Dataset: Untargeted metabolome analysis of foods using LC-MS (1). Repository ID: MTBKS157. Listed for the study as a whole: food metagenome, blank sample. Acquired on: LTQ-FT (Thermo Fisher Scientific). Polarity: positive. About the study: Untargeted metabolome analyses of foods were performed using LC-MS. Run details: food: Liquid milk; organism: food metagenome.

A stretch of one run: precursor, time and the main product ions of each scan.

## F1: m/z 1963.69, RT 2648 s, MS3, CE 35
1867.570 : 11
1896.519 : 15
1897.921 : 28
1904.053 : 30
1906.195 : 12
1912.529 : 19
1917.084 : 100
1920.560 : 21
1921.446 : 10
1922.452 : 15
1926.323 : 36
1927.841 : 20
1953.854 : 9
1959.667 : 8

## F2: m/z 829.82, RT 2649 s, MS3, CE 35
255.833 : 8
762.360 : 100
816.757 : 8

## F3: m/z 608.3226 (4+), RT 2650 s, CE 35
571.418 : 9
575.776 : 39
720.111 : 9
729.693 : 94
730.773 : 8
767.396 : 100
1940.381 : 45
1949.140 : 22
1966.096 : 15
1982.797 : 21
1986.643 : 23
1991.901 : 9
1992.585 : 8
1993.327 : 47

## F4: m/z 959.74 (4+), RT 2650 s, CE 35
863.418 : 6
897.001 : 4
902.272 : 7
926.402 : 6
930.669 : 36
1011.434 : 10
1087.239 : 18
1132.537 : 6
1170.581 : 25
1240.581 : 100
1881.411 : 9
1985.969 : 6
1990.507 : 6
1998.373 : 5

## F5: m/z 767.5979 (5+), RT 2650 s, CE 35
744.789 : 28
863.372 : 8
897.047 : 8
902.299 : 11
926.295 : 25
930.755 : 100
935.549 : 8
1011.398 : 8
1087.081 : 15
1132.896 : 15
1170.694 : 11
1959.466 : 9
1990.415 : 10
1993.767 : 13

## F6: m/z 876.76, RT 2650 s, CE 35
670.379 : 30
730.297 : 16
733.978 : 20
762.082 : 58
786.230 : 39
795.270 : 21
800.888 : 16
802.703 : 66
829.666 : 100
830.539 : 34
838.491 : 38
846.068 : 27
848.816 : 16
862.424 : 24

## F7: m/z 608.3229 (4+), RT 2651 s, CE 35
575.679 : 37
729.535 : 44
767.140 : 43
1942.683 : 19
1956.899 : 42
1959.595 : 21
1961.168 : 35
1964.821 : 64
1966.075 : 65
1970.069 : 43
1974.121 : 26
1975.087 : 20
1990.718 : 100
1996.322 : 30

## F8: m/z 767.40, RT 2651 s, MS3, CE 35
376.312 : 14
460.006 : 28
491.540 : 8
540.348 : 11
668.588 : 12
686.730 : 20
692.641 : 32
703.478 : 7
718.900 : 22
724.060 : 9
729.560 : 100
734.375 : 38
751.402 : 10
752.565 : 35

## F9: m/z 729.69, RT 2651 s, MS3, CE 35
243.516 : 3
249.153 : 7
250.336 : 9
406.821 : 3
417.037 : 37
486.782 : 4
626.220 : 19
626.944 : 9
651.524 : 9
668.890 : 11
677.720 : 29
687.144 : 14
696.712 : 100
716.514 : 13

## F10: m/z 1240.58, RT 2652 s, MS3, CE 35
811.650 : 29
906.678 : 23
1086.357 : 35
1132.642 : 100
1161.120 : 69
1170.349 : 93
1185.006 : 40
1186.627 : 34
1187.640 : 32
1193.068 : 45
1196.908 : 66
1202.980 : 87
1222.741 : 31
1225.235 : 25

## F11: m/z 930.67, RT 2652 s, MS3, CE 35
461.374 : 18
773.582 : 43
791.707 : 32
792.901 : 25
825.562 : 18
845.838 : 44
849.902 : 52
857.353 : 35
863.312 : 100
865.360 : 35
877.741 : 47
896.773 : 63
897.956 : 99
902.779 : 49

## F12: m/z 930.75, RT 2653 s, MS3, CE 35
670.619 : 22
674.634 : 25
743.201 : 15
754.125 : 34
791.903 : 82
821.651 : 16
825.816 : 19
857.177 : 42
863.907 : 51
891.570 : 27
897.269 : 100
897.898 : 15
902.741 : 56
917.251 : 17

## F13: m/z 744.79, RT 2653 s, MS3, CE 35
245.956 : 67
446.693 : 17
461.394 : 16
578.664 : 14
673.057 : 100
711.365 : 66
733.276 : 19

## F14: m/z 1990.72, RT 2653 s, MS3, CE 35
1947.042 : 13
1948.752 : 88
1950.363 : 17
1953.069 : 40
1957.646 : 100
1965.245 : 17
1968.272 : 22
1970.406 : 15
1971.193 : 49
1978.437 : 17
1982.956 : 14
1984.093 : 16
1986.635 : 37
1988.575 : 12

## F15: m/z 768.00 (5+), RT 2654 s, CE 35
722.103 : 8
744.834 : 29
897.291 : 10
902.729 : 19
926.462 : 39
930.803 : 100
1011.628 : 9
1087.132 : 19
1118.969 : 8
1132.893 : 13
1170.554 : 15
1913.369 : 18
1959.646 : 12
1990.802 : 10

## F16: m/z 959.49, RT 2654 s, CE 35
770.942 : 4
788.591 : 4
814.384 : 5
825.494 : 5
863.191 : 15
893.559 : 6
896.967 : 13
902.446 : 9
926.257 : 12
930.549 : 100
931.333 : 10
935.220 : 7
940.498 : 10
942.505 : 4

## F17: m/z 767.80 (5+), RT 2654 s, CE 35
725.249 : 11
744.673 : 13
857.271 : 11
863.424 : 11
902.427 : 10
923.693 : 8
926.285 : 25
930.647 : 100
935.334 : 11
1087.091 : 21
1170.583 : 10
1954.640 : 12
1971.965 : 21
1980.127 : 10

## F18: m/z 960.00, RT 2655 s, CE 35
791.948 : 5
803.503 : 8
825.727 : 7
857.386 : 12
863.458 : 17
864.572 : 6
891.419 : 5
897.176 : 11
902.598 : 15
919.445 : 10
926.389 : 15
930.787 : 100
935.623 : 6
940.167 : 5

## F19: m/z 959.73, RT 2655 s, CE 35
576.383 : 5
857.269 : 16
863.517 : 11
887.230 : 5
894.011 : 8
896.981 : 11
897.735 : 5
902.478 : 19
926.043 : 11
930.672 : 100
931.581 : 9
932.857 : 8
935.182 : 5
938.094 : 4

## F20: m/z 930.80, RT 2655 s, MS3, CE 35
725.640 : 26
785.862 : 44
849.515 : 31
862.981 : 51
863.836 : 63
873.718 : 25
878.239 : 76
891.164 : 24
894.321 : 50
898.052 : 100
902.330 : 76
916.603 : 26
917.502 : 27
919.197 : 36

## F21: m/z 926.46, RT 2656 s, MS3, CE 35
660.559 : 43
664.900 : 21
719.130 : 22
785.895 : 34
857.604 : 97
865.078 : 51
869.199 : 63
873.517 : 51
884.848 : 41
889.180 : 89
898.025 : 100
898.827 : 13

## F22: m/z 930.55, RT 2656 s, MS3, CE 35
742.848 : 61
869.272 : 100
897.909 : 36

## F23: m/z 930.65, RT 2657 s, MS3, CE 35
508.506 : 19
686.113 : 3
771.628 : 9
791.989 : 46
857.185 : 10
878.249 : 56
896.756 : 87
897.818 : 22
902.644 : 100

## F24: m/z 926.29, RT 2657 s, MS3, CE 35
385.764 : 12
455.822 : 14
489.518 : 10
517.438 : 15
728.978 : 12
785.910 : 33
809.743 : 48
841.170 : 41
864.251 : 84
864.857 : 15
869.119 : 49
873.541 : 34
897.992 : 100
906.635 : 20

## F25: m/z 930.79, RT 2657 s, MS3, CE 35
743.063 : 24
748.775 : 20
786.290 : 58
820.583 : 15
863.263 : 74
863.992 : 13
869.268 : 21
872.655 : 43
880.768 : 52
891.368 : 31
897.923 : 27
902.482 : 100
909.140 : 37
917.481 : 58

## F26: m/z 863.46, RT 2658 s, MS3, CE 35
416.923 : 35
585.257 : 14
672.270 : 30
687.666 : 100
714.554 : 16
765.278 : 36
815.477 : 22

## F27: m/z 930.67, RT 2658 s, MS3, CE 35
319.090 : 9
475.123 : 4
498.458 : 21
688.144 : 16
706.785 : 9
730.545 : 14
848.546 : 70
853.718 : 50
857.333 : 38
863.492 : 41
864.761 : 11
895.238 : 34
902.527 : 100
916.671 : 6

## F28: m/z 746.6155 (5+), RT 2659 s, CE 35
460.898 : 10
685.466 : 46
703.279 : 100
831.708 : 17
880.759 : 28
913.892 : 38
920.556 : 44
921.492 : 14
937.504 : 74
1934.945 : 10
1965.009 : 40
1981.843 : 10
1985.562 : 11
1986.355 : 10

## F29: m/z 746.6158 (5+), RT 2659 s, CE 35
460.940 : 11
660.796 : 27
676.469 : 10
685.559 : 61
703.386 : 100
782.765 : 14
831.913 : 26
880.926 : 39
913.935 : 45
920.529 : 45
921.578 : 22
937.627 : 62
1896.220 : 21
1993.673 : 7

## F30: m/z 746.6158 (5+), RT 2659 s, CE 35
461.006 : 14
660.841 : 18
685.669 : 67
703.465 : 100
831.816 : 19
881.022 : 37
913.902 : 38
920.558 : 33
921.624 : 14
937.665 : 75
1940.541 : 11
1950.192 : 12
1989.738 : 9
1990.569 : 10

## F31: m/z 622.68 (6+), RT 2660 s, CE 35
498.463 : 11
676.383 : 9
685.730 : 8
697.846 : 9
1907.355 : 15
1942.345 : 22
1947.506 : 25
1960.545 : 9
1962.011 : 45
1977.362 : 10
1989.321 : 100
1990.971 : 15
1991.747 : 10
1999.795 : 11

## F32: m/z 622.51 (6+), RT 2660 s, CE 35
465.518 : 14
568.215 : 16
685.587 : 17
703.298 : 17
757.521 : 13
880.841 : 12
937.639 : 14
1940.802 : 33
1941.931 : 100
1970.022 : 74
1970.745 : 34
1973.381 : 89
1979.623 : 23
1981.125 : 28

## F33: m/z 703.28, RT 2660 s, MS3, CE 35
587.134 : 5
616.897 : 4
617.631 : 6
623.935 : 4
625.416 : 3
626.097 : 5
653.680 : 13
656.892 : 6
660.701 : 21
662.492 : 2
666.857 : 6
681.312 : 4
685.454 : 100
687.848 : 4

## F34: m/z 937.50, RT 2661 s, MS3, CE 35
456.305 : 12
551.503 : 10
575.295 : 11
607.003 : 13
782.749 : 28
812.586 : 17
829.527 : 14
865.188 : 17
886.662 : 17
888.314 : 13
894.663 : 100
895.465 : 33
899.725 : 14
925.299 : 22

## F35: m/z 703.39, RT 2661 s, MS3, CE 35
313.038 : 1
430.599 : 4
536.312 : 2
588.557 : 2
624.137 : 4
660.863 : 13
662.093 : 2
671.013 : 4
685.657 : 100
686.545 : 2
693.164 : 2

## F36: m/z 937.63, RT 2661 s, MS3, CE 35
737.721 : 28
791.732 : 22
832.297 : 20
850.961 : 16
861.723 : 20
867.032 : 23
869.370 : 17
888.925 : 40
894.910 : 100
899.263 : 23
908.178 : 18
914.441 : 16
920.038 : 35
926.082 : 55

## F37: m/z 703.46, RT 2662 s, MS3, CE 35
536.455 : 2
587.375 : 13
624.075 : 6
653.514 : 7
654.232 : 1
660.869 : 36
671.253 : 5
678.361 : 7
681.600 : 4
685.603 : 100
687.103 : 5
691.419 : 2

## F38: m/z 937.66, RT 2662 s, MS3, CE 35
736.543 : 22
838.243 : 17
849.384 : 77
867.991 : 19
878.203 : 23
879.936 : 30
880.587 : 33
885.589 : 22
888.678 : 50
895.089 : 100
900.632 : 32
908.251 : 29
913.823 : 70
922.620 : 36

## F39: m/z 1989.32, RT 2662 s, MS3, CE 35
1869.358 : 20
1882.868 : 42
1922.639 : 32
1930.621 : 25
1950.056 : 100
1955.582 : 27
1957.832 : 23
1963.057 : 60
1968.621 : 28
1976.633 : 28
1980.438 : 32
1981.660 : 22
1983.844 : 70
1986.115 : 61

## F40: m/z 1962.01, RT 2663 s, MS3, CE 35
1904.692 : 100
1906.089 : 18
1917.510 : 14
1924.305 : 17
1925.533 : 70
1926.876 : 15
1929.693 : 15
1931.416 : 16
1936.351 : 50
1943.439 : 29
1947.426 : 14
1954.820 : 24
1956.011 : 34
1959.869 : 12

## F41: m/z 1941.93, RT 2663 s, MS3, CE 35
1257.214 : 7
1818.598 : 38
1844.895 : 28
1850.706 : 23
1880.103 : 17
1885.640 : 13
1896.913 : 17
1901.586 : 8
1906.355 : 8
1909.322 : 13
1915.726 : 68
1916.479 : 21
1929.297 : 100
1934.364 : 46

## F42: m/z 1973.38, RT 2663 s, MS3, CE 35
1843.698 : 5
1907.334 : 25
1911.983 : 10
1915.618 : 17
1919.605 : 42
1939.405 : 8
1950.068 : 6
1953.632 : 20
1954.744 : 8
1956.970 : 21
1957.927 : 9
1966.197 : 100
1970.524 : 41
1971.396 : 6

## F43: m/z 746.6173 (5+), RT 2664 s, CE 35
461.051 : 15
660.782 : 31
685.591 : 72
703.365 : 100
831.810 : 21
880.750 : 45
913.811 : 41
920.492 : 43
921.538 : 17
937.642 : 67
1941.834 : 25
1964.625 : 27
1994.515 : 28
1995.442 : 15

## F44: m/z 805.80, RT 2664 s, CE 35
606.001 : 35
691.165 : 36
704.626 : 36
753.821 : 58
755.160 : 43
758.140 : 49
769.704 : 39
772.314 : 95
775.811 : 45
777.865 : 61
779.221 : 46
782.691 : 96
786.310 : 81
790.861 : 100

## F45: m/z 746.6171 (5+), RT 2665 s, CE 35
660.739 : 19
685.537 : 50
703.255 : 100
764.225 : 17
880.852 : 36
913.848 : 45
920.529 : 54
937.557 : 65
991.630 : 17
1926.750 : 29
1935.361 : 25
1957.562 : 100
1961.527 : 25
1997.453 : 21

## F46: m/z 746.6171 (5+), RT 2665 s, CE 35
461.015 : 20
653.707 : 10
660.880 : 23
685.752 : 65
703.453 : 100
831.836 : 18
880.989 : 46
913.819 : 37
914.514 : 17
920.538 : 50
921.605 : 21
937.586 : 75
1951.264 : 12
1994.329 : 9

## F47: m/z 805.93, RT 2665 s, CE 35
615.135 : 24
638.467 : 20
702.207 : 17
704.622 : 19
730.488 : 35
735.073 : 25
753.615 : 45
756.462 : 28
757.451 : 20
765.175 : 32
777.385 : 28
778.155 : 43
780.892 : 17
786.286 : 100

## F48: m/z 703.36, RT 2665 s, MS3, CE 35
248.192 : 1
587.053 : 10
653.908 : 3
656.575 : 6
660.488 : 40
661.107 : 1
661.976 : 3
663.020 : 2
665.989 : 5
685.508 : 100
686.244 : 1
687.503 : 3
689.119 : 4
692.900 : 1

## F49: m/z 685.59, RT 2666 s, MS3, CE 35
266.332 : 19
295.083 : 14
587.171 : 100
588.034 : 8
624.185 : 55
625.701 : 24
652.639 : 8
661.064 : 61

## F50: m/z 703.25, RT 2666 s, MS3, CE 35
587.033 : 1
621.744 : 2
623.809 : 2
660.718 : 11
662.287 : 4
683.589 : 2
685.541 : 100
686.508 : 6
690.801 : 4

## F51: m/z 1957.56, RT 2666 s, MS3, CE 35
1884.941 : 18
1886.849 : 34
1896.731 : 41
1905.426 : 20
1914.031 : 60
1926.605 : 30
1931.616 : 54
1934.689 : 20
1941.644 : 38
1942.506 : 100
1946.469 : 48
1947.198 : 18
1947.893 : 23
1954.688 : 21

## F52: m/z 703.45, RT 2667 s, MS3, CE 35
267.086 : 2
493.402 : 1
587.175 : 4
621.193 : 1
624.254 : 6
628.592 : 3
653.944 : 7
660.854 : 5
664.053 : 1
685.621 : 100
686.588 : 4
687.499 : 3
689.497 : 1
693.249 : 4

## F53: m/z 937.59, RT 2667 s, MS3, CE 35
436.411 : 10
510.796 : 8
591.534 : 9
648.152 : 11
730.125 : 22
794.495 : 22
832.427 : 8
849.717 : 44
881.489 : 21
887.686 : 16
894.634 : 100
895.312 : 67
899.380 : 24
926.041 : 82

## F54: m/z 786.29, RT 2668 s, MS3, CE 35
758.314 : 100
765.741 : 37

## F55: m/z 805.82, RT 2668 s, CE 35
638.519 : 24
668.450 : 25
670.114 : 26
691.408 : 43
704.581 : 39
730.241 : 26
736.767 : 25
753.813 : 71
756.901 : 74
769.749 : 22
772.267 : 37
778.474 : 48
786.461 : 100
791.633 : 28

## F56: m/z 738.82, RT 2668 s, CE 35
517.070 : 40
606.483 : 63
687.983 : 80
690.476 : 100
691.272 : 54
694.027 : 60
704.647 : 98
708.019 : 39
711.441 : 88
714.682 : 36
717.175 : 40
719.430 : 36
724.170 : 45
725.086 : 78

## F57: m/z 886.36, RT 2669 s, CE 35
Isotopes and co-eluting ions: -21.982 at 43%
704.478 : 25
730.440 : 24
736.804 : 26
778.260 : 52
786.314 : 37
803.874 : 25
807.541 : 25
808.540 : 28
821.537 : 30
834.862 : 23
835.605 : 43
859.467 : 35
863.492 : 71
864.130 : 100

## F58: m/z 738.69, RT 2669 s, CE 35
606.042 : 61
630.569 : 68
633.818 : 33
648.938 : 34
670.045 : 39
690.324 : 71
691.901 : 84
693.600 : 33
698.681 : 34
702.568 : 33
704.578 : 100
708.003 : 37
720.493 : 59
721.852 : 67

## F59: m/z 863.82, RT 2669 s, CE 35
755.865 : 17
757.012 : 41
761.617 : 24
762.240 : 17
802.714 : 25
807.750 : 67
825.126 : 35
829.636 : 100
830.358 : 18
832.237 : 20
845.760 : 29
846.759 : 20
847.905 : 19
850.868 : 33

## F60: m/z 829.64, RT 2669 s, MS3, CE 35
716.437 : 100
